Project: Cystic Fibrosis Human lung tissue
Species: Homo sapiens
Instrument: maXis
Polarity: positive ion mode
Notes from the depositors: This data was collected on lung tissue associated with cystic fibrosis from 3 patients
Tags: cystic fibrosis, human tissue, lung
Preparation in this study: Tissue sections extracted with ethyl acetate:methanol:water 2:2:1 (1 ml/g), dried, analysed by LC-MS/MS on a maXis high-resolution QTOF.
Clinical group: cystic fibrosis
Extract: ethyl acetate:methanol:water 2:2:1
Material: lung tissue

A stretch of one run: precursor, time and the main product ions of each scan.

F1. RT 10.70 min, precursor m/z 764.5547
mass=146.9804 i=4; mass=184.0737 i=100; mass=185.0761 i=4; mass=279.2687 i=2; mass=760.5747 i=4; mass=761.5840 i=4; mass=764.5547 i=4

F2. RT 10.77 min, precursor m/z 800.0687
mass=146.9813 i=9; mass=184.0734 i=100; mass=185.0766 i=28; mass=186.0772 i=12; mass=187.0827 i=5; mass=731.4822 i=4; mass=780.5495 i=9; mass=782.5719 i=4; mass=790.5771 i=8; mass=791.5505 i=4;
mass=795.6094 i=7; mass=796.6113 i=36; mass=797.6136 i=23; mass=798.5540 i=4

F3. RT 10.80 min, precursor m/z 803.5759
mass=146.9824 i=61; mass=184.0730 i=100; mass=601.5234 i=26; mass=621.4730 i=14; mass=623.5033 i=64; mass=733.4997 i=16; mass=743.4938 i=26; mass=747.4961 i=50; mass=748.4969 i=15; mass=757.4949 i=14;
mass=790.5709 i=17; mass=792.5830 i=15; mass=800.5558 i=15; mass=803.5791 i=14

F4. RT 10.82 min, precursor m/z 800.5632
mass=125.0007 i=7; mass=146.9809 i=11; mass=184.0732 i=100; mass=185.0775 i=37; mass=186.0781 i=8; mass=187.0776 i=5; mass=293.2723 i=4; mass=742.5397 i=5; mass=780.5381 i=7; mass=790.5745 i=5;
mass=792.5682 i=4; mass=796.6076 i=15; mass=797.6074 i=28; mass=798.6081 i=14

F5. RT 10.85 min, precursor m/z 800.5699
mass=125.0002 i=6; mass=146.9823 i=13; mass=184.0728 i=100; mass=185.0754 i=21; mass=186.0772 i=8; mass=602.5234 i=3; mass=768.6008 i=4; mass=769.5753 i=4; mass=790.5646 i=9; mass=794.6065 i=4;
mass=796.6089 i=14; mass=797.6097 i=21; mass=798.5143 i=4; mass=798.6299 i=9

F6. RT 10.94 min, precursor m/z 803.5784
mass=146.9810 i=65; mass=184.0728 i=100; mass=185.0766 i=13; mass=601.5129 i=28; mass=602.5141 i=11; mass=623.4962 i=54; mass=624.4954 i=22; mass=745.4872 i=11; mass=747.4929 i=44; mass=748.4739 i=13;
mass=757.4969 i=18; mass=794.5994 i=13; mass=801.5737 i=12; mass=803.5815 i=11

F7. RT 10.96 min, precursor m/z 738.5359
mass=109.0991 i=5; mass=146.9802 i=31; mass=181.0232 i=6; mass=184.0726 i=100; mass=185.0766 i=6; mass=186.0773 i=5; mass=239.2328 i=4; mass=279.2697 i=4; mass=537.4840 i=5; mass=683.4695 i=5;
mass=734.5576 i=9; mass=735.5604 i=7; mass=736.5654 i=7; mass=738.5419 i=10

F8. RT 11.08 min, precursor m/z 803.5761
mass=146.9812 i=41; mass=184.0729 i=100; mass=185.0810 i=11; mass=601.5198 i=12; mass=602.5289 i=8; mass=619.5012 i=7; mass=623.4991 i=48; mass=624.5053 i=15; mass=746.5583 i=13; mass=747.4932 i=55;
mass=790.5641 i=8; mass=791.5794 i=8; mass=796.5905 i=9; mass=800.6220 i=13

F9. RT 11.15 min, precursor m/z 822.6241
mass=146.9814 i=6; mass=184.0735 i=100; mass=185.0750 i=9; mass=613.5551 i=4; mass=753.5826 i=6; mass=754.5991 i=5; mass=760.5247 i=5; mass=806.5549 i=4; mass=807.5665 i=5; mass=816.5931 i=4;
mass=818.5988 i=10; mass=819.5989 i=17; mass=820.6179 i=20; mass=822.6276 i=11

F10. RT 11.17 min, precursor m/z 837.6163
mass=124.9965 i=4; mass=146.9798 i=22; mass=184.0725 i=100; mass=185.0778 i=5; mass=207.9952 i=5; mass=629.5402 i=4; mass=651.5377 i=4; mass=653.5485 i=6; mass=775.5188 i=5; mass=833.5777 i=11;
mass=834.5959 i=18; mass=835.5205 i=4; mass=835.5982 i=11; mass=837.6152 i=16

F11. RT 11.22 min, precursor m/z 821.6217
mass=146.9810 i=10; mass=184.0741 i=100; mass=185.0773 i=7; mass=216.9370 i=4; mass=571.5253 i=5; mass=635.5344 i=6; mass=753.5638 i=5; mass=759.5302 i=6; mass=760.5241 i=4; mass=806.5765 i=3;
mass=817.5873 i=10; mass=818.5939 i=17; mass=819.6038 i=11; mass=821.6204 i=13

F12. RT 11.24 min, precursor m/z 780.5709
mass=124.9998 i=5; mass=146.9800 i=8; mass=184.0740 i=100; mass=185.0760 i=4; mass=389.3030 i=2; mass=768.5454 i=3; mass=780.5707 i=13

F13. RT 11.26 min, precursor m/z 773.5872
mass=124.9998 i=2; mass=184.0742 i=100; mass=185.0761 i=5; mass=769.5861 i=3; mass=770.5900 i=3; mass=771.5986 i=3; mass=773.5878 i=11

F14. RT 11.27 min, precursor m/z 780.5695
mass=104.1058 i=2; mass=146.9825 i=4; mass=184.0735 i=100; mass=185.0776 i=5; mass=389.3040 i=3; mass=570.5247 i=2; mass=776.5857 i=2; mass=778.5778 i=2; mass=780.5681 i=14

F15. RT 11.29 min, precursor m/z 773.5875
mass=124.9993 i=3; mass=146.9820 i=2; mass=184.0738 i=100; mass=185.0764 i=6; mass=769.5888 i=3; mass=770.5997 i=3; mass=773.5875 i=11

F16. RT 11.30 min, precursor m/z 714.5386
mass=124.9987 i=12; mass=184.0735 i=100; mass=577.5192 i=16; mass=714.5379 i=8

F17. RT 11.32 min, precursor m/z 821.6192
mass=125.0016 i=5; mass=146.9818 i=13; mass=184.0732 i=100; mass=185.0773 i=10; mass=634.5197 i=3; mass=635.5374 i=9; mass=637.4848 i=4; mass=759.5260 i=6; mass=806.5568 i=7; mass=810.6110 i=3;
mass=817.5860 i=10; mass=818.5934 i=34; mass=819.6016 i=13; mass=821.6229 i=18

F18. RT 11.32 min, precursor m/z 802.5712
mass=125.0005 i=5; mass=146.9813 i=33; mass=184.0745 i=100; mass=185.0773 i=15; mass=186.0796 i=5; mass=601.5177 i=9; mass=623.4996 i=16; mass=748.4927 i=5; mass=768.5628 i=6; mass=794.5665 i=5;
mass=798.5851 i=5; mass=799.5937 i=7; mass=800.6119 i=8; mass=802.5725 i=16

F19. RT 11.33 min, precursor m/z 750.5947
mass=119.0890 i=2; mass=125.0004 i=4; mass=146.9796 i=3; mass=184.0731 i=100; mass=185.0741 i=11; mass=186.0777 i=2; mass=364.2593 i=4; mass=389.3044 i=3; mass=390.3111 i=4; mass=570.5166 i=6;
mass=611.5443 i=5; mass=746.5717 i=16; mass=747.5725 i=16; mass=748.5824 i=28

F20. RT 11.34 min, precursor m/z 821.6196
mass=104.1057 i=3; mass=124.9981 i=4; mass=146.9824 i=18; mass=184.0729 i=100; mass=185.0735 i=6; mass=635.5324 i=7; mass=637.4896 i=4; mass=753.5775 i=4; mass=759.5309 i=4; mass=760.5344 i=3;
mass=817.5814 i=14; mass=818.5989 i=28; mass=819.5978 i=16; mass=821.6125 i=17

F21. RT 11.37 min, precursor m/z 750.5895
mass=125.0005 i=4; mass=146.9812 i=8; mass=184.0734 i=100; mass=185.0762 i=9; mass=186.0779 i=3; mass=361.2754 i=3; mass=364.2554 i=4; mass=389.3076 i=6; mass=570.5242 i=6; mass=571.5280 i=4;
mass=746.5646 i=16; mass=747.5724 i=19; mass=748.5795 i=34; mass=750.5860 i=6

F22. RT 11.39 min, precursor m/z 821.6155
mass=104.1039 i=4; mass=146.9827 i=11; mass=184.0732 i=100; mass=185.0740 i=6; mass=570.5198 i=3; mass=634.5228 i=4; mass=635.5315 i=3; mass=636.5309 i=3; mass=753.5829 i=3; mass=759.5278 i=3;
mass=817.5938 i=7; mass=818.6015 i=25; mass=819.6081 i=16

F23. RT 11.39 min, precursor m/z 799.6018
mass=146.9802 i=11; mass=184.0734 i=100; mass=185.0766 i=7; mass=186.0758 i=6; mass=780.5611 i=2; mass=795.6091 i=7; mass=796.6080 i=27; mass=797.6213 i=18; mass=799.6079 i=8

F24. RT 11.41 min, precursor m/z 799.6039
mass=125.0001 i=3; mass=146.9814 i=8; mass=184.0738 i=100; mass=185.0757 i=13; mass=186.0760 i=4; mass=795.6028 i=8; mass=796.6104 i=16; mass=797.6217 i=18; mass=799.6053 i=6

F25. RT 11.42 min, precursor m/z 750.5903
mass=124.9984 i=5; mass=146.9816 i=3; mass=184.0736 i=100; mass=185.0778 i=11; mass=186.0787 i=5; mass=361.2756 i=2; mass=364.2559 i=3; mass=389.3010 i=6; mass=570.5181 i=4; mass=697.5191 i=3;
mass=746.5777 i=11; mass=747.5688 i=11; mass=748.5807 i=24; mass=750.5934 i=5

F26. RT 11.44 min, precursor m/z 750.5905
mass=125.0011 i=5; mass=146.9799 i=6; mass=184.0731 i=100; mass=185.0771 i=13; mass=364.2589 i=2; mass=389.3005 i=3; mass=512.3118 i=3; mass=570.5255 i=3; mass=746.5839 i=9; mass=747.5734 i=15;
mass=748.5828 i=15

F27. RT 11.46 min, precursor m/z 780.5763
mass=109.0997 i=2; mass=124.9989 i=3; mass=146.9819 i=17; mass=184.0739 i=100; mass=185.0746 i=5; mass=389.3023 i=3; mass=575.5076 i=2; mass=597.4913 i=2; mass=599.4947 i=2; mass=734.5689 i=4;
mass=756.5522 i=2; mass=757.5475 i=3; mass=778.5723 i=2; mass=780.5855 i=8

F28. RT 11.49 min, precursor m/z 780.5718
mass=125.0011 i=4; mass=146.9809 i=9; mass=184.0732 i=100; mass=185.0755 i=4; mass=389.3058 i=5; mass=552.4890 i=2; mass=573.4780 i=2; mass=577.5186 i=3; mass=649.5187 i=3; mass=650.5174 i=2;
mass=734.5675 i=3; mass=756.5499 i=6; mass=757.5570 i=3; mass=778.5629 i=3

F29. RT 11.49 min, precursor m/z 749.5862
mass=125.0002 i=4; mass=146.9814 i=4; mass=184.0735 i=100; mass=185.0770 i=9; mass=186.0775 i=3; mass=605.5412 i=3; mass=734.5636 i=5; mass=735.5734 i=4; mass=745.5876 i=5; mass=746.5815 i=15;
mass=747.5807 i=12; mass=749.5876 i=10

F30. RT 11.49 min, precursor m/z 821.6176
mass=146.9819 i=20; mass=184.0726 i=100; mass=185.0758 i=10; mass=186.0771 i=7; mass=573.4844 i=7; mass=649.5106 i=6; mass=650.5188 i=6; mass=756.5574 i=13; mass=757.5530 i=5; mass=810.5992 i=7;
mass=817.5880 i=6; mass=818.5970 i=16; mass=819.5988 i=9; mass=821.6186 i=12

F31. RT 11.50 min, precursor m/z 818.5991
mass=146.9826 i=21; mass=184.0724 i=100; mass=185.0752 i=8; mass=341.3159 i=5; mass=629.5474 i=6; mass=635.5402 i=4; mass=649.5189 i=5; mass=757.5256 i=4; mass=810.5958 i=5; mass=812.6159 i=6;
mass=815.6984 i=10; mass=816.5864 i=21; mass=816.7152 i=5; mass=818.5950 i=19

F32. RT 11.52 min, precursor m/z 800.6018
mass=125.0000 i=4; mass=146.9815 i=11; mass=184.0726 i=100; mass=185.0751 i=13; mass=186.0819 i=3; mass=734.5733 i=3; mass=756.5472 i=2; mass=782.5726 i=4; mass=793.5656 i=2; mass=796.6170 i=11;
mass=797.6182 i=15; mass=798.6044 i=21; mass=800.6130 i=10

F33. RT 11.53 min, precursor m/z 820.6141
mass=124.9993 i=4; mass=146.9811 i=12; mass=166.0564 i=3; mass=184.0732 i=100; mass=185.0778 i=6; mass=551.4986 i=4; mass=649.5092 i=4; mass=756.5482 i=7; mass=810.5905 i=15; mass=811.6025 i=5;
mass=812.6122 i=4; mass=817.5714 i=6; mass=818.5947 i=10; mass=820.6172 i=18

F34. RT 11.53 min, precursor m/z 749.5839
mass=125.0010 i=3; mass=146.9823 i=4; mass=184.0729 i=100; mass=185.0758 i=16; mass=186.0742 i=4; mass=604.5363 i=3; mass=605.5402 i=4; mass=734.5679 i=8; mass=735.5693 i=7; mass=736.5697 i=3;
mass=745.6016 i=6; mass=746.5803 i=16; mass=747.5922 i=9; mass=749.5891 i=7

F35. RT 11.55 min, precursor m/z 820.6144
mass=124.9993 i=5; mass=146.9808 i=14; mass=184.0718 i=100; mass=185.0800 i=6; mass=627.5305 i=4; mass=649.5146 i=8; mass=756.5452 i=10; mass=760.5660 i=4; mass=810.5914 i=22; mass=811.6022 i=5;
mass=816.5828 i=7; mass=817.5834 i=6; mass=818.6002 i=10; mass=820.6102 i=14

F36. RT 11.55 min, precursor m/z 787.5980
mass=146.9817 i=4; mass=184.0732 i=100; mass=185.0748 i=10; mass=573.4822 i=3; mass=603.5312 i=3; mass=605.5444 i=4; mass=734.5687 i=5; mass=735.5658 i=3; mass=756.5488 i=8; mass=757.5528 i=4;
mass=783.5699 i=4; mass=784.5814 i=10; mass=785.5823 i=11; mass=787.6029 i=6

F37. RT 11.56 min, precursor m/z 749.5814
mass=124.9988 i=3; mass=146.9793 i=4; mass=184.0733 i=100; mass=185.0749 i=7; mass=186.0772 i=3; mass=361.2712 i=3; mass=392.2914 i=3; mass=605.5432 i=3; mass=734.5623 i=7; mass=735.5693 i=6;
mass=745.5804 i=4; mass=746.5876 i=12; mass=747.5950 i=10; mass=749.5812 i=4

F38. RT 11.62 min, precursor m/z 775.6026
mass=124.9980 i=4; mass=146.9794 i=3; mass=164.0073 i=3; mass=184.0733 i=100; mass=185.0758 i=11; mass=186.0760 i=2; mass=578.5407 i=2; mass=756.5484 i=2; mass=757.5584 i=5; mass=761.5801 i=3;
mass=771.6045 i=6; mass=772.5853 i=11; mass=773.5892 i=10; mass=775.6029 i=19

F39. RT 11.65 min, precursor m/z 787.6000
mass=146.9836 i=5; mass=184.0738 i=100; mass=185.0761 i=4; mass=186.0807 i=4; mass=573.4876 i=4; mass=603.5340 i=8; mass=734.5667 i=6; mass=735.5671 i=4; mass=756.5503 i=10; mass=757.5493 i=7;
mass=783.5715 i=10; mass=784.5830 i=15; mass=785.5850 i=12; mass=787.6020 i=9

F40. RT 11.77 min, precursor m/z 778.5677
mass=146.9823 i=48; mass=164.0090 i=11; mass=184.0724 i=100; mass=185.0751 i=14; mass=239.2328 i=10; mass=577.5216 i=35; mass=599.5035 i=19; mass=638.5555 i=10; mass=774.5424 i=14; mass=774.6049 i=15;
mass=775.5464 i=22; mass=775.5964 i=18; mass=776.5514 i=15; mass=778.5664 i=14

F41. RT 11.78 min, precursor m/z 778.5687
mass=146.9827 i=55; mass=184.0729 i=100; mass=185.0771 i=10; mass=361.2779 i=9; mass=577.5187 i=13; mass=599.4970 i=20; mass=600.5043 i=9; mass=756.5501 i=15; mass=757.5463 i=9; mass=774.5419 i=19;
mass=774.5980 i=17; mass=775.5444 i=16; mass=776.5483 i=18; mass=778.5656 i=17

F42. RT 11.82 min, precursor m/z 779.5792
mass=109.1026 i=7; mass=146.9820 i=68; mass=184.0738 i=100; mass=185.0778 i=7; mass=265.2536 i=9; mass=577.5182 i=34; mass=599.4987 i=21; mass=637.5548 i=8; mass=723.4781 i=8; mass=724.4836 i=7;
mass=734.5648 i=9; mass=756.5504 i=13; mass=775.5405 i=7; mass=779.5711 i=9

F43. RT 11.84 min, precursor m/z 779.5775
mass=146.9821 i=57; mass=164.0080 i=8; mass=184.0736 i=100; mass=185.0783 i=8; mass=239.2363 i=6; mass=467.2590 i=9; mass=577.5159 i=22; mass=578.5209 i=9; mass=599.5005 i=29; mass=600.5000 i=8;
mass=723.5026 i=8; mass=734.5683 i=6; mass=756.5520 i=12; mass=776.5620 i=7

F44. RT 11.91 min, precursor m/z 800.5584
mass=125.0012 i=6; mass=146.9835 i=13; mass=164.0081 i=5; mass=184.0728 i=100; mass=185.0770 i=12; mass=599.4905 i=6; mass=649.4990 i=5; mass=756.5495 i=8; mass=757.5494 i=6; mass=782.5623 i=14;
mass=796.5247 i=7; mass=796.6220 i=8; mass=797.6169 i=12; mass=798.5718 i=7

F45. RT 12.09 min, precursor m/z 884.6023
mass=184.0742 i=7; mass=283.0203 i=14; mass=284.0182 i=7; mass=286.9906 i=8; mass=387.2918 i=4; mass=599.5032 i=4; mass=723.5526 i=4; mass=850.5505 i=4; mass=880.4945 i=5; mass=881.5158 i=7;
mass=884.6053 i=100

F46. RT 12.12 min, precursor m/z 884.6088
mass=146.9844 i=3; mass=184.0723 i=6; mass=283.0214 i=8; mass=286.9903 i=3; mass=304.9921 i=4; mass=387.2856 i=4; mass=602.5170 i=4; mass=625.5375 i=4; mass=723.4868 i=3; mass=782.5620 i=7;
mass=850.5398 i=4; mass=882.5126 i=4; mass=884.6086 i=100

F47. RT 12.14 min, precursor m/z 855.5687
mass=125.0028 i=6; mass=146.9826 i=7; mass=184.0736 i=100; mass=185.0782 i=5; mass=283.0205 i=11; mass=575.5013 i=37; mass=576.5055 i=27; mass=577.5086 i=6; mass=756.5508 i=6; mass=783.5767 i=11;
mass=784.5801 i=6; mass=851.5632 i=9; mass=852.5581 i=10; mass=855.5765 i=15

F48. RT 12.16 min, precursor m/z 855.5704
mass=95.0854 i=4; mass=125.0033 i=8; mass=146.9853 i=6; mass=184.0726 i=100; mass=185.0774 i=6; mass=283.0185 i=13; mass=575.4986 i=19; mass=576.5011 i=17; mass=577.5063 i=5; mass=783.5672 i=9;
mass=851.5476 i=5; mass=852.5479 i=6; mass=853.7010 i=5; mass=855.5659 i=13

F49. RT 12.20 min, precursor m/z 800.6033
mass=146.9825 i=8; mass=184.0730 i=100; mass=185.0759 i=9; mass=361.2679 i=6; mass=756.5449 i=10; mass=757.5457 i=6; mass=760.5794 i=7; mass=782.5674 i=14; mass=783.5648 i=7; mass=796.6205 i=11;
mass=797.6207 i=15; mass=798.5352 i=9; mass=798.5856 i=7; mass=800.6130 i=12

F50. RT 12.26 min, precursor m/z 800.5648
mass=146.9815 i=13; mass=184.0728 i=100; mass=185.0756 i=10; mass=573.4768 i=3; mass=756.5395 i=8; mass=760.5870 i=5; mass=761.5859 i=4; mass=782.5623 i=8; mass=783.5715 i=6; mass=796.6221 i=12;
mass=797.5108 i=4; mass=797.6176 i=9; mass=798.5613 i=6; mass=800.5652 i=9

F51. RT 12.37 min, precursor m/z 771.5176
mass=125.0002 i=3; mass=146.9821 i=15; mass=184.0742 i=100; mass=185.0754 i=6; mass=599.5006 i=5; mass=600.5054 i=4; mass=629.5490 i=6; mass=630.5579 i=3; mass=724.4993 i=2; mass=756.5539 i=7;
mass=757.5621 i=4; mass=760.5857 i=14; mass=761.5875 i=6; mass=768.5888 i=6

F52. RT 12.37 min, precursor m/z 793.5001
mass=146.9807 i=11; mass=184.0734 i=100; mass=195.0025 i=37; mass=313.2729 i=8; mass=314.2766 i=7; mass=337.2751 i=10; mass=338.2814 i=8; mass=339.2880 i=19; mass=340.2935 i=7; mass=457.2224 i=6;
mass=599.5042 i=6; mass=600.5103 i=21; mass=601.5114 i=13; mass=793.4980 i=31

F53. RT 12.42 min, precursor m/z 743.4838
mass=124.9997 i=3; mass=146.9825 i=4; mass=184.0737 i=100; mass=185.0739 i=6; mass=195.0040 i=18; mass=549.4831 i=6; mass=550.4912 i=8; mass=551.5021 i=6; mass=603.5374 i=3; mass=700.4909 i=3;
mass=701.4802 i=3; mass=734.5839 i=8; mass=735.5770 i=3; mass=743.4883 i=19

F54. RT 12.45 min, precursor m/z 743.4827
mass=124.9977 i=4; mass=146.9818 i=4; mass=167.9819 i=3; mass=184.0732 i=100; mass=185.0793 i=5; mass=195.0013 i=9; mass=549.4913 i=3; mass=550.4955 i=5; mass=551.4908 i=4; mass=552.4924 i=3;
mass=700.4856 i=4; mass=734.5638 i=6; mass=735.5728 i=4; mass=743.4799 i=20

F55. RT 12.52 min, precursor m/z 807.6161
mass=146.9828 i=6; mass=184.0733 i=100; mass=185.0759 i=4; mass=625.5151 i=4; mass=749.5076 i=3; mass=782.5605 i=3; mass=804.5586 i=2

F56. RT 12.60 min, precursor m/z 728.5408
mass=120.9700 i=10; mass=146.9793 i=21; mass=184.0732 i=100; mass=185.0763 i=8; mass=292.2977 i=7; mass=339.2891 i=32; mass=340.2964 i=8; mass=390.2738 i=15; mass=462.2996 i=8; mass=543.4418 i=8;
mass=587.5398 i=7; mass=724.5394 i=8; mass=725.5204 i=10; mass=726.5056 i=38

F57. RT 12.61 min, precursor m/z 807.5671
mass=146.9799 i=11; mass=184.0734 i=100; mass=185.0773 i=4; mass=603.5266 i=4; mass=623.4961 i=2; mass=625.5173 i=10; mass=626.5266 i=3; mass=749.5081 i=5; mass=756.5447 i=2; mass=782.5592 i=6;
mass=783.5618 i=4; mass=804.5480 i=3

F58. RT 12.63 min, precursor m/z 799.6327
mass=124.9993 i=6; mass=146.9823 i=11; mass=184.0731 i=100; mass=185.0758 i=7; mass=195.0055 i=9; mass=341.2987 i=6; mass=619.4653 i=9; mass=760.5806 i=6; mass=782.5688 i=12; mass=783.5613 i=11;
mass=795.5276 i=7; mass=796.6071 i=11; mass=797.5237 i=7; mass=797.6083 i=10

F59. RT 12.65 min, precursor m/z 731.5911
mass=125.0000 i=4; mass=184.0739 i=100; mass=185.0762 i=5

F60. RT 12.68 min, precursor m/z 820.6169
mass=146.9819 i=19; mass=184.0739 i=100; mass=198.9739 i=7; mass=463.2138 i=6; mass=481.2335 i=8; mass=577.5200 i=7; mass=756.5530 i=8; mass=760.5814 i=15; mass=761.5965 i=11; mass=782.5463 i=9;
mass=783.5792 i=7; mass=817.4931 i=7; mass=818.5024 i=11; mass=820.6244 i=12

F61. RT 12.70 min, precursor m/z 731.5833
mass=125.0003 i=3; mass=184.0746 i=100; mass=185.0775 i=5

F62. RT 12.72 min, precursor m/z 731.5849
mass=124.9988 i=3; mass=184.0739 i=100; mass=185.0774 i=5

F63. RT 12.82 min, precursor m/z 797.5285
mass=146.9808 i=12; mass=184.0734 i=100; mass=195.0041 i=10; mass=339.2883 i=50; mass=340.2911 i=19; mass=341.2941 i=11; mass=441.2285 i=8; mass=459.2467 i=40; mass=460.2534 i=8; mass=782.5667 i=10;
mass=794.6019 i=12; mass=795.5066 i=9; mass=795.6018 i=9; mass=797.5331 i=27

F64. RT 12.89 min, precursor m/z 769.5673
mass=146.9818 i=13; mass=164.0092 i=5; mass=184.0737 i=100; mass=313.2729 i=10; mass=314.2758 i=6; mass=339.2874 i=10; mass=340.2928 i=7; mass=577.5118 i=7; mass=629.5464 i=5; mass=697.4820 i=6;
mass=756.5455 i=12; mass=757.5604 i=6; mass=760.5872 i=27; mass=761.5873 i=6

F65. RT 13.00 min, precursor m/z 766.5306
mass=146.9806 i=10; mass=184.0733 i=100; mass=185.0755 i=22; mass=186.0761 i=16; mass=313.2741 i=15; mass=339.2909 i=9; mass=576.5043 i=6; mass=623.5046 i=69; mass=624.5096 i=22; mass=625.5090 i=6;
mass=756.5425 i=9; mass=762.5948 i=47; mass=763.5933 i=21; mass=764.5237 i=28

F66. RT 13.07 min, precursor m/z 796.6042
mass=124.9982 i=9; mass=146.9810 i=15; mass=184.0742 i=100; mass=185.0739 i=7; mass=186.0759 i=6; mass=337.2709 i=9; mass=338.2843 i=8; mass=339.2886 i=22; mass=340.2952 i=7; mass=341.3024 i=6;
mass=760.5880 i=7; mass=782.5688 i=17; mass=783.5653 i=7; mass=794.6066 i=20

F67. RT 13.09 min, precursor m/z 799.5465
mass=125.0017 i=8; mass=146.9824 i=28; mass=184.0739 i=100; mass=185.0754 i=20; mass=311.2581 i=10; mass=459.2445 i=7; mass=625.5125 i=7; mass=655.5605 i=8; mass=656.5551 i=11; mass=667.5277 i=7;
mass=783.5670 i=9; mass=796.6132 i=13; mass=797.5229 i=13; mass=797.6159 i=11

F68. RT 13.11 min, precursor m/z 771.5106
mass=146.9798 i=9; mass=176.9919 i=6; mass=184.0727 i=100; mass=185.0768 i=6; mass=195.0022 i=34; mass=239.2345 i=6; mass=577.5179 i=10; mass=578.5182 i=13; mass=579.5267 i=11; mass=599.4941 i=6;
mass=756.5471 i=5; mass=760.5835 i=15; mass=761.5766 i=5; mass=771.5089 i=32

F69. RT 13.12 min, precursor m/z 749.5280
mass=124.9984 i=10; mass=133.0982 i=10; mass=146.9798 i=9; mass=184.0726 i=100; mass=185.0731 i=12; mass=361.2723 i=11; mass=547.4677 i=7; mass=563.5087 i=7; mass=569.4552 i=8; mass=577.5160 i=29;
mass=745.4912 i=9; mass=746.5012 i=12; mass=746.5963 i=26; mass=747.5984 i=17

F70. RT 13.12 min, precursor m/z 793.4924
mass=146.9805 i=23; mass=184.0719 i=100; mass=195.0027 i=11; mass=198.9724 i=43; mass=339.2853 i=24; mass=603.5349 i=36; mass=604.5313 i=16; mass=605.5483 i=11; mass=649.5113 i=23; mass=650.5173 i=12;
mass=782.5633 i=16; mass=790.5298 i=20; mass=791.5375 i=14; mass=793.4906 i=54

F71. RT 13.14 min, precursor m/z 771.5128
mass=146.9821 i=15; mass=184.0724 i=100; mass=185.0751 i=7; mass=195.0027 i=100; mass=198.9764 i=9; mass=577.5164 i=28; mass=578.5217 i=29; mass=579.5330 i=21; mass=756.5481 i=11; mass=760.5788 i=17;
mass=761.5947 i=9; mass=768.4794 i=8; mass=768.5822 i=11; mass=771.5130 i=82

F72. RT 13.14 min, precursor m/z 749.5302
mass=125.0003 i=11; mass=146.9816 i=11; mass=164.0065 i=9; mass=184.0737 i=100; mass=185.0732 i=9; mass=195.0022 i=15; mass=547.4722 i=8; mass=577.5134 i=16; mass=578.5171 i=9; mass=745.4858 i=9;
mass=746.4997 i=18; mass=746.6047 i=26; mass=747.5069 i=7; mass=747.6069 i=22

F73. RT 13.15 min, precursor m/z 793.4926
mass=146.9803 i=14; mass=184.0732 i=100; mass=185.0770 i=14; mass=198.9733 i=46; mass=265.2514 i=14; mass=339.2890 i=22; mass=603.5305 i=43; mass=604.5341 i=25; mass=605.5391 i=15; mass=649.5165 i=14;
mass=650.5277 i=16; mass=782.5637 i=13; mass=783.5714 i=16; mass=793.4930 i=69

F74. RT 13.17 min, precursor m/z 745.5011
mass=125.0003 i=6; mass=146.9862 i=6; mass=184.0734 i=100; mass=185.0749 i=9; mass=195.0041 i=28; mass=196.0036 i=6; mass=472.9096 i=5; mass=551.5095 i=8; mass=552.5066 i=16; mass=577.5157 i=12;
mass=704.5306 i=6; mass=734.5524 i=6; mass=743.5436 i=7; mass=745.4986 i=42

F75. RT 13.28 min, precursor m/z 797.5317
mass=146.9822 i=25; mass=184.0735 i=100; mass=195.0022 i=48; mass=198.9734 i=23; mass=603.5430 i=13; mass=604.5358 i=20; mass=655.5591 i=22; mass=656.5740 i=11; mass=782.5666 i=16; mass=793.4968 i=29;
mass=794.4978 i=28; mass=794.5933 i=20; mass=795.5084 i=11; mass=797.5296 i=41

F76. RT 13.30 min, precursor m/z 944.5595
mass=146.9823 i=100; mass=184.0746 i=14; mass=599.4966 i=7; mass=603.5315 i=23; mass=604.5388 i=9; mass=605.5555 i=7; mass=625.5164 i=32; mass=626.5235 i=18; mass=749.5106 i=26; mass=750.5115 i=15;
mass=782.5596 i=8; mass=793.4955 i=9; mass=808.5824 i=22; mass=809.5786 i=13

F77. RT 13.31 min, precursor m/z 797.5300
mass=146.9811 i=31; mass=184.0735 i=100; mass=195.0028 i=50; mass=198.9754 i=34; mass=515.2882 i=11; mass=603.5280 i=11; mass=604.5383 i=23; mass=605.5367 i=15; mass=655.5703 i=15; mass=793.4957 i=19;
mass=794.5041 i=23; mass=794.6026 i=16; mass=795.4976 i=16; mass=797.5336 i=53

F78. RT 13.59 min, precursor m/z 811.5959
mass=124.9987 i=6; mass=146.9816 i=15; mass=184.0730 i=100; mass=185.0766 i=11; mass=603.5371 i=3; mass=604.5290 i=5; mass=625.5109 i=4; mass=626.5110 i=3; mass=750.5168 i=3; mass=782.5872 i=3;
mass=807.5626 i=8; mass=808.5784 i=26; mass=809.5861 i=23; mass=811.5967 i=14

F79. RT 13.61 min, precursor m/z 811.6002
mass=146.9810 i=17; mass=184.0731 i=100; mass=185.0763 i=10; mass=186.0770 i=3; mass=265.2521 i=3; mass=603.5361 i=4; mass=625.5121 i=5; mass=626.5170 i=6; mass=628.5307 i=4; mass=749.5098 i=3;
mass=807.5768 i=4; mass=808.5795 i=30; mass=809.5815 i=15; mass=811.5993 i=18

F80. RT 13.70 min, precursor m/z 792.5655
mass=124.9987 i=8; mass=146.9818 i=10; mass=184.0733 i=100; mass=185.0761 i=28; mass=339.2887 i=15; mass=341.3009 i=8; mass=603.5306 i=36; mass=604.5371 i=33; mass=605.5424 i=8; mass=788.5284 i=7;
mass=788.6082 i=16; mass=789.5221 i=18; mass=789.6146 i=23; mass=790.6184 i=9

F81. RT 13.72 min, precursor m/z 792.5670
mass=146.9793 i=11; mass=184.0735 i=100; mass=185.0761 i=23; mass=339.2877 i=30; mass=341.3007 i=14; mass=603.5358 i=60; mass=604.5392 i=28; mass=605.5435 i=8; mass=788.5240 i=15; mass=788.6113 i=16;
mass=789.5187 i=17; mass=789.6173 i=25; mass=790.5239 i=11; mass=790.6207 i=15

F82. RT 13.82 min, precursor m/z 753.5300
mass=146.9802 i=36; mass=184.0733 i=100; mass=185.0743 i=8; mass=386.2810 i=8; mass=548.4733 i=5; mass=565.5037 i=5; mass=569.4579 i=6; mass=570.4567 i=8; mass=573.4790 i=7; mass=614.5635 i=6;
mass=693.4455 i=6; mass=749.5275 i=5; mass=751.5455 i=8; mass=753.5202 i=14

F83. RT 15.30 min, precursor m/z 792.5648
mass=124.9991 i=9; mass=184.0733 i=100; mass=185.0762 i=13; mass=341.3034 i=5; mass=603.5295 i=4; mass=605.5513 i=20; mass=606.5512 i=18; mass=788.6145 i=17; mass=789.6175 i=16; mass=790.5508 i=8;
mass=790.6234 i=8

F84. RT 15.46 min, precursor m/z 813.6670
mass=124.9993 i=4; mass=146.9833 i=8; mass=184.0733 i=100; mass=185.0755 i=7; mass=186.0730 i=4; mass=208.0022 i=8; mass=540.9024 i=4; mass=605.5433 i=5; mass=626.5338 i=3; mass=627.5254 i=3;
mass=809.5827 i=8; mass=810.5951 i=30; mass=811.6051 i=13; mass=811.6533 i=17

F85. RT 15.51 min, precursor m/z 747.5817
mass=109.1031 i=11; mass=120.9675 i=18; mass=164.0070 i=11; mass=184.0727 i=100; mass=185.0762 i=9; mass=266.2827 i=7; mass=279.2679 i=13; mass=361.2730 i=17; mass=385.2755 i=9; mass=603.5302 i=10;
mass=610.5396 i=7; mass=703.4618 i=11; mass=704.4803 i=7; mass=725.5569 i=8

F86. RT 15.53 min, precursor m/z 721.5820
mass=119.0859 i=10; mass=129.0551 i=11; mass=131.0836 i=9; mass=133.0994 i=10; mass=184.0730 i=50; mass=266.2816 i=14; mass=361.2744 i=100; mass=362.2761 i=14; mass=364.2609 i=70; mass=484.2845 i=25;
mass=542.4852 i=19; mass=583.5052 i=41; mass=584.5105 i=12; mass=719.5693 i=12

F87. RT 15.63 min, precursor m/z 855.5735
mass=124.9988 i=4; mass=146.9802 i=11; mass=184.0735 i=100; mass=185.0802 i=6; mass=542.4916 i=7; mass=578.5287 i=4; mass=671.4988 i=9; mass=672.4877 i=5; mass=795.4894 i=4; mass=853.6865 i=5;
mass=855.5683 i=6

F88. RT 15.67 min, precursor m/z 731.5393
mass=125.0005 i=5; mass=184.0733 i=100; mass=185.0765 i=5; mass=731.5396 i=10

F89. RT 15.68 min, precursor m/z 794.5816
mass=146.9813 i=10; mass=184.0733 i=100; mass=185.0768 i=11; mass=542.4930 i=10; mass=606.5471 i=8; mass=666.4842 i=5; mass=725.5566 i=9; mass=726.5624 i=7; mass=778.5411 i=6; mass=782.5647 i=5;
mass=790.5666 i=6; mass=790.6198 i=9; mass=791.5998 i=6; mass=794.5788 i=24

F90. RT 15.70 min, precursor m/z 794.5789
mass=146.9801 i=5; mass=184.0732 i=100; mass=185.0744 i=12; mass=186.0751 i=7; mass=542.4915 i=5; mass=605.5529 i=4; mass=725.5499 i=11; mass=726.5619 i=7; mass=756.5511 i=4; mass=778.5322 i=4;
mass=782.5740 i=4; mass=791.5807 i=6; mass=792.5928 i=5; mass=794.5889 i=25

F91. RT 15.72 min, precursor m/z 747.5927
mass=184.0727 i=100; mass=185.0744 i=6; mass=279.2651 i=9; mass=361.2721 i=17; mass=362.2729 i=8; mass=364.2644 i=9; mass=387.2857 i=15; mass=390.2765 i=19; mass=463.2274 i=5; mass=484.2852 i=6;
mass=609.5206 i=12; mass=744.5453 i=9; mass=745.5698 i=8; mass=747.5932 i=10
